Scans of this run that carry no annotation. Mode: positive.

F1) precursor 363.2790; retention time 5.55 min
135.091 50
361.261 208
363.277 999

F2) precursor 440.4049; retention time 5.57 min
85.034 38
95.056 43
102.063 155
123.091 40
149.109 31
283.251 690
284.255 165
300.280 129
340.312 999
341.315 228
440.404 441

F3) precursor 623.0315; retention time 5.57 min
269.923 49
289.931 80
290.916 41
331.945 118
351.951 81
352.938 41
353.946 56
393.964 209
413.970 111
415.967 131
455.983 188
457.980 51
475.990 224
477.986 327
540.004 899
541.006 99
558.014 327
623.032 999

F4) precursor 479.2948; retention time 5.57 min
93.040 61
95.057 109
121.074 66
123.016 609
145.079 70
165.034 84
165.069 65
167.010 395
175.128 78
183.046 82
184.053 75
207.082 999
208.087 148
337.220 137
476.308 59
477.253 59
477.310 164
477.360 68

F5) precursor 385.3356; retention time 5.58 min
95.052 191
97.072 221
103.021 252
107.061 194
109.074 606
119.059 197
123.091 199
147.094 185
149.111 407
199.130 185
268.286 999
292.287 371
310.307 393
311.294 324
324.318 471
385.338 238

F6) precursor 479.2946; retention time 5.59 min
95.057 55
109.072 52
121.076 68
123.016 326
133.077 36
135.093 124
141.032 62
151.089 48
151.125 39
163.092 38
165.032 40
167.010 250
201.146 55
207.082 999
208.086 163
337.223 87
476.304 38
477.311 123

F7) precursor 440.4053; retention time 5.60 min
102.062 101
107.057 37
109.074 48
123.090 42
133.077 32
145.077 42
147.095 33
187.128 33
189.145 34
283.251 688
284.256 144
285.256 34
300.277 117
301.282 36
340.312 999
341.316 216
342.316 35
440.404 428

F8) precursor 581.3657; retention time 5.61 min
95.056 123
109.075 56
131.060 53
133.074 74
152.086 83
195.080 238
207.081 74
209.098 50
212.146 200
245.214 48
265.127 53
339.127 65
340.316 73
451.226 999
452.230 269
578.371 122
579.378 196
581.368 142

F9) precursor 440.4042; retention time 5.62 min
95.056 64
102.063 161
107.058 48
109.073 76
121.075 35
123.091 77
133.078 45
147.093 48
159.096 50
163.126 51
201.147 37
233.175 62
283.251 754
284.256 176
300.278 137
340.312 999
341.314 265
440.403 417

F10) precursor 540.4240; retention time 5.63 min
102.063 83
123.091 143
227.112 35
249.096 33
283.251 347
284.254 67
340.312 999
341.316 247
342.320 33
366.327 77
540.424 229

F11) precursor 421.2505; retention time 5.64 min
105.043 55
109.075 78
128.991 58
133.076 128
135.096 51
147.021 42
147.096 74
149.112 50
159.095 51
161.109 46
175.090 41
187.132 41
207.081 999
208.085 82
210.140 41
365.182 111
419.270 62
419.305 71

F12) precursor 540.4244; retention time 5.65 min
102.063 97
123.091 168
183.120 30
227.112 35
283.251 408
284.255 92
340.312 999
341.314 279
366.327 60
540.423 252

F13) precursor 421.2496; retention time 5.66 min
107.059 76
109.072 74
119.059 73
121.077 61
123.091 78
128.992 61
129.043 59
133.077 143
135.093 55
139.012 68
147.019 69
147.093 97
149.110 72
207.081 999
208.083 65
281.126 60
365.185 129
419.283 108

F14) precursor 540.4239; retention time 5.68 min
102.064 64
123.091 138
283.252 298
284.256 69
340.312 999
341.314 267
342.318 31
366.330 58
540.424 218

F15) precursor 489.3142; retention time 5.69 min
93.040 64
95.057 58
97.073 60
107.059 102
109.075 89
135.093 102
159.096 61
175.128 58
183.096 61
195.081 273
196.084 73
211.075 90
317.199 276
486.424 162
487.305 165
487.355 201
487.423 127
489.317 999

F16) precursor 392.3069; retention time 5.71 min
80.986 153
81.039 77
93.997 325
108.013 85
136.049 100
150.066 228
151.075 73
164.083 221
178.099 326
192.117 116
221.157 133
250.162 129
251.160 85
262.164 999
263.169 99
290.196 150
374.301 116
375.293 102

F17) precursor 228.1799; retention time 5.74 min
67.021 228
69.036 83
79.023 96
81.038 451
83.055 131
91.024 162
93.041 105
95.056 999
105.041 108
107.058 65
109.074 444
110.079 48
119.059 102
123.090 80
133.077 55
148.064 53
149.111 50
175.129 72

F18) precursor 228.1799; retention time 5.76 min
67.020 142
79.023 146
81.039 332
83.055 74
91.024 162
93.040 103
94.044 58
95.056 999
105.041 142
109.074 510
110.079 67
119.058 91
123.090 40
133.078 136
147.095 40
175.126 96
193.141 39

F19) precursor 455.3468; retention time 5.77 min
107.056 226
109.073 323
119.060 388
121.075 234
133.077 537
135.093 312
147.095 456
159.094 330
161.110 336
163.127 288
175.128 214
187.129 257
189.145 591
191.160 377
201.147 410
203.161 999
207.157 199
247.153 243

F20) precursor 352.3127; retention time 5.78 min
81.038 199
83.055 245
93.039 146
95.057 579
96.059 111
100.046 113
107.058 260
109.073 292
119.059 169
121.075 161
123.093 198
133.078 182
135.092 200
142.135 999
149.110 174
156.153 289
175.126 122
210.168 557

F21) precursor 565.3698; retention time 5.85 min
138.005 83
139.010 64
195.080 152
198.032 104
207.080 80
211.040 139
223.116 59
251.112 66
267.105 186
295.141 60
323.137 235
337.154 77
393.213 60
435.230 999
436.233 254
547.360 122
563.387 97
565.371 326

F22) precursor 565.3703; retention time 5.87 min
138.004 60
195.081 89
198.032 48
207.080 41
211.041 51
251.110 75
267.106 118
282.128 41
323.136 168
351.174 40
365.189 35
423.230 45
435.230 999
436.233 261
547.359 68
562.377 37
563.392 93
565.370 274

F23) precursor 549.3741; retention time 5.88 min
95.056 21
118.060 27
149.110 19
184.054 29
195.081 21
207.082 38
239.073 31
251.109 32
251.220 19
256.250 96
267.108 17
319.213 105
320.223 24
375.244 53
377.258 20
546.353 19
547.358 438
549.374 999

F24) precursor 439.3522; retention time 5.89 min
95.056 256
107.058 171
109.074 146
119.059 110
121.075 180
133.076 210
135.092 224
147.093 209
149.109 211
161.111 135
163.126 146
175.129 121
189.145 439
191.160 530
201.145 146
203.161 999
204.165 152
205.177 213

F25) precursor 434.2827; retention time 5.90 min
93.039 68
95.056 119
107.059 136
109.075 151
119.058 114
123.089 64
133.077 78
135.093 70
147.093 108
161.109 96
163.131 64
189.145 196
191.160 167
203.163 218
205.177 70
221.098 999
222.100 180
431.306 75

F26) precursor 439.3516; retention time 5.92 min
95.056 125
107.058 167
109.073 169
119.059 134
121.075 226
133.077 201
135.093 241
147.093 195
149.109 182
161.111 130
163.127 143
175.127 117
189.145 439
191.160 609
201.145 124
203.161 999
204.165 170
205.178 209

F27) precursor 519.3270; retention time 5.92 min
82.979 66
109.074 42
163.052 999
164.056 119
165.067 67
178.076 56
181.064 112
193.101 39
195.081 58
205.063 49
207.044 92
207.082 233
222.069 102
223.076 88
319.218 50
337.226 49
365.188 61
517.349 92

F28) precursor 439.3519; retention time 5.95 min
95.056 229
107.058 177
109.074 194
119.059 232
121.076 244
133.077 230
135.092 252
147.094 231
149.110 252
161.111 134
163.126 190
175.128 117
189.145 508
191.160 667
201.145 165
203.162 999
204.165 139
205.177 209

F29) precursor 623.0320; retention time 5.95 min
331.945 86
351.953 91
393.963 177
413.970 110
415.966 115
455.982 144
466.232 73
475.989 176
477.986 313
521.250 91
538.254 346
539.259 85
540.004 866
541.007 89
558.016 260
565.244 252
566.250 127
623.032 999

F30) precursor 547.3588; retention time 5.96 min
95.055 17
109.074 23
251.111 23
265.089 25
267.107 66
319.214 139
320.218 24
375.243 53
545.400 553
547.359 999

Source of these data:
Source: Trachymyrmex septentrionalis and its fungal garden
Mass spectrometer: impact HD
Sample: extract: dichloromethane:methanol 2:1; latitude and longitude as deposited: 39.71 N, 74.56 W; material: fungus garden; chamber: top
Project: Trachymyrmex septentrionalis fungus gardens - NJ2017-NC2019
